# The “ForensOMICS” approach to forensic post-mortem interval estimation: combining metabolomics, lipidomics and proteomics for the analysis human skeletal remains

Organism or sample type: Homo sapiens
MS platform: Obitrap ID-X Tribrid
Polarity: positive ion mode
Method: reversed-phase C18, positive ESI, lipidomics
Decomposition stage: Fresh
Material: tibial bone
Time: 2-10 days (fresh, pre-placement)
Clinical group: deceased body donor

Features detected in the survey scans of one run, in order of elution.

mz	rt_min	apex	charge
912.7656	9.79	4.4e6	1
826.7128	9.79	4.3e6	-
965.7848	9.79	2.8e6	-
918.7762	9.79	2.6e6	1
640.5888	9.79	2.5e6	1
884.7353	9.79	2.4e6	1
844.7035	9.79	2.3e6	-
898.7667	9.79	1.9e6	-
994.8276	9.79	1.7e6	-
1002.8322	9.79	1.3e6	-
910.7514	9.79	1.2e6	-
811.7226	9.79	9.3e5	-
563.7387	9.79	9.0e5	-
831.6697	9.79	7.6e5	-
596.5104	9.79	7.5e5	-
943.7232	9.79	7.3e5	-
696.5941	9.79	7.1e5	-
969.7359	9.79	6.7e5	-
891.7043	9.79	6.7e5	-
980.8472	9.80	1.2e6	-
816.6799	9.80	8.5e5	-
863.6741	9.80	8.3e5	-
592.4209	9.82	1.9e6	-
636.7816	9.82	1.3e6	-
491.8772	9.82	9.8e5	-
537.6778	9.82	9.0e5	-
568.7360	9.82	8.0e5	-
624.9584	9.82	6.9e5	-
829.7180	9.82	1.5e6	-
995.8343	9.82	8.9e5	-
837.6587	9.82	8.8e5	-
612.7620	9.82	7.2e5	-
1015.8054	9.83	6.8e5	-
698.6094	9.84	2.9e6	1
987.7845	9.84	2.5e6	-
1011.8616	9.84	2.3e6	-
815.6770	9.84	1.9e6	-
726.6407	9.84	1.5e6	-
813.7008	9.84	1.4e6	-
513.8900	9.84	1.2e6	-
